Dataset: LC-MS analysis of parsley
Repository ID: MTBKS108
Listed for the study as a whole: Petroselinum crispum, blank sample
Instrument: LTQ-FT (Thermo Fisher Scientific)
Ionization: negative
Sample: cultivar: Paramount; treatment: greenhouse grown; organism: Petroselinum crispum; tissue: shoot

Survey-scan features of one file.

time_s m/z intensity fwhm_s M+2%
650 1095.5147 2.1e4 10 42
650 633.7259 2.1e4 15 -
650 750.6830 2.0e4 12 -
650 526.2132 1.9e4 21 -
650 803.6506 1.9e4 15 -
650 666.7212 1.7e4 12 -
652 581.5605 1.7e4 14 -
654 806.6066 8.2e4 7 -
654 890.5667 6.1e4 7 -
654 808.6045 6.0e4 7 -
654 1066.4448 2.8e4 9 -
654 622.7099 2.4e4 9 -
654 526.1822 2.4e4 19 -
657 644.6406 8.4e4 18 -
657 728.6008 8.0e4 18 -
657 812.5624 6.8e4 18 -
657 302.8389 5.2e4 20 -
657 814.5602 4.9e4 18 -
657 646.6381 4.8e4 16 -
657 730.5984 4.6e4 16 -
657 980.4848 4.0e4 9 -
657 348.8444 3.4e4 18 -
657 904.4772 2.9e4 13 -
657 988.4397 2.8e4 13 -
657 1072.4007 2.2e4 13 -
657 613.9062 1.7e4 21 -
657 1070.4029 1.7e4 13 -
659 560.6791 8.0e4 16 -
659 438.7621 5.1e4 13 -
659 476.7179 3.3e4 13 -
659 986.4419 2.5e4 13 -
659 992.3990 2.0e4 11 -
659 702.5583 2.0e4 11 -
659 526.2058 2.0e4 17 -
659 908.4355 1.8e4 11 -
659 392.7566 1.7e4 11 -
661 574.6853 6.8e4 11 -
661 490.7240 6.2e4 11 -
661 542.6858 5.8e4 9 -
661 522.7235 5.6e4 16 -
661 316.8450 5.3e4 11 -
661 696.6015 5.3e4 13 -
661 626.6467 5.3e4 9 -
661 612.6411 5.1e4 11 -
661 818.5185 5.0e4 13 66
661 400.8062 4.9e4 13 -
661 264.8831 4.6e4 18 -
661 734.5570 4.0e4 11 -
661 664.6024 3.4e4 11 -
661 354.8007 3.2e4 11 -
661 902.4795 3.2e4 13 -
661 562.6773 3.1e4 13 -
661 826.4723 3.1e4 11 -
661 824.4751 3.0e4 11 -
661 736.5535 3.0e4 11 -
661 716.5642 3.0e4 9 -
661 698.5988 3.0e4 11 -
661 406.7628 2.9e4 9 -
661 452.7681 2.9e4 11 -
661 581.5876 2.7e4 22 -
661 786.5187 2.6e4 11 -
661 576.6833 2.3e4 11 -
661 614.6387 2.3e4 11 -
661 994.3959 2.2e4 11 -
661 1078.3571 2.1e4 11 -
661 788.5166 2.0e4 9 -
661 910.4346 2.0e4 9 -
661 658.6463 2.0e4 13 -
661 308.7952 2.0e4 11 -
661 650.5969 2.0e4 11 -
661 613.8957 1.9e4 18 -
661 748.5632 1.8e4 9 -
661 832.4282 1.8e4 9 -
661 1076.3603 1.8e4 11 -
663 526.1970 2.7e4 13 -
663 388.7982 2.1e4 16 -
663 524.7216 1.7e4 13 -
666 386.8002 8.3e4 20 -
666 896.5226 5.5e4 18 -
666 556.7209 5.0e4 13 -
666 898.5208 3.7e4 18 -
666 982.4832 3.3e4 9 -
666 472.7598 2.8e4 20 -
666 1064.4469 2.7e4 9 -
666 681.6635 2.0e4 18 -
666 816.5576 1.8e4 13 -
668 806.6064 8.8e4 10 -
668 890.5670 7.3e4 10 -
668 640.6820 6.2e4 13 -
668 808.6041 5.6e4 10 -
668 976.5262 5.0e4 10 -
668 892.5647 4.8e4 10 -
668 382.8420 4.5e4 8 -
668 974.5282 4.4e4 10 -
668 1312.3709 2.2e4 8 -
668 1230.4094 2.2e4 8 -
668 622.7096 2.1e4 13 -
668 1228.4124 2.1e4 8 -
668 1226.4114 2.0e4 13 -
668 790.6317 2.0e4 10 -
668 958.5544 1.9e4 8 -
668 706.6716 1.8e4 22 -
668 1062.4882 1.7e4 8 -
672 603.0037 4.9e4 11 -
672 333.0595 4.2e4 10 -
672 686.9648 3.7e4 8 -
672 884.7070 3.3e4 13 -
672 584.9435 2.6e4 8 -
672 668.9049 2.4e4 8 -
672 752.8657 1.9e4 8 -
672 678.8303 1.8e4 16 -
672 259.0229 1.8e4 11 -
674 888.6068 4.1e4 15 -
674 700.7142 4.1e4 25 -
674 594.8677 3.7e4 13 -
674 510.9070 3.7e4 13 -
674 868.6371 3.5e4 23 -
674 952.5982 3.3e4 18 -
674 800.7457 3.3e4 11 -
674 844.6286 3.1e4 22 -
674 968.6680 2.6e4 13 -
674 954.5961 2.4e4 18 -
674 702.7120 2.1e4 27 -
674 632.8233 2.0e4 11 -
674 1011.5517 2.0e4 15 -
674 970.6667 1.9e4 15 -
674 842.6300 1.9e4 20 -
674 426.9454 1.9e4 11 -
674 886.7047 1.8e4 11 -
674 633.7265 1.8e4 13 -
676 1052.5336 6.6e4 26 97
676 1138.4929 5.4e4 13 -
676 1136.4945 4.6e4 15 -
676 616.7539 4.6e4 27 -
676 784.6754 3.8e4 25 58
676 759.6679 3.8e4 13 -
676 532.7926 3.6e4 27 -
676 972.5685 3.6e4 26 -
676 758.6686 3.6e4 15 -
676 843.6295 3.5e4 13 -
676 804.6448 3.4e4 25 -
676 675.7072 3.3e4 13 -
676 613.8872 3.3e4 55 -
676 1222.4558 2.9e4 13 -
676 674.7085 2.8e4 25 -
676 552.4981 2.8e4 33 -
676 927.5908 2.7e4 13 -
676 552.7630 2.6e4 28 -
676 1220.4565 2.5e4 13 -
676 618.7517 2.5e4 25 -
676 870.6354 2.4e4 15 -
676 1036.5592 2.4e4 15 -
676 448.8312 2.2e4 27 -
676 1056.5327 2.1e4 13 -
676 1038.5580 2.0e4 15 -
676 1095.5123 1.9e4 16 -
676 364.8699 1.7e4 25 -
681 602.7357 5.6e4 12 -
681 736.6684 4.2e4 14 -
681 649.9928 4.1e4 40 -
681 1142.4601 4.0e4 12 -
681 480.4324 3.2e4 39 -
681 690.6157 2.8e4 20 -
681 736.6584 2.8e4 55 -
681 790.6411 2.4e4 9 -
681 706.6795 2.0e4 9 -
681 849.9862 1.9e4 52 -
681 356.4516 1.7e4 29 -
683 432.8151 9.2e4 12 -
683 890.5767 8.3e4 14 90
683 974.5372 7.5e4 12 -
683 348.8539 7.3e4 12 -
683 724.6518 7.2e4 12 -
683 1058.4992 5.8e4 12 85
683 638.6932 5.6e4 9 -
683 976.5355 5.6e4 12 45
683 554.7325 5.2e4 9 -
683 686.6963 5.1e4 12 -
683 652.7088 5.0e4 9 -
683 568.7479 4.9e4 9 -
683 581.5730 4.8e4 25 -
683 526.1863 4.4e4 27 -
683 858.5869 4.2e4 9 -
683 518.7745 4.0e4 9 -
683 1144.4582 4.0e4 14 -
683 264.8927 3.9e4 9 -
683 613.8803 3.5e4 25 -
683 1026.5086 3.4e4 9 -
683 1028.5082 3.3e4 9 -
683 552.4941 2.9e4 25 -
683 1180.4186 2.7e4 12 -
683 640.6918 2.4e4 9 -
683 820.6301 2.4e4 9 -
683 1182.4158 2.4e4 12 -
683 386.8098 2.4e4 12 -
683 1381.1968 2.3e4 58 -
683 441.9989 2.3e4 29 -
683 434.8132 2.3e4 9 -
683 1104.9708 2.1e4 39 -
683 470.7711 2.1e4 9 -
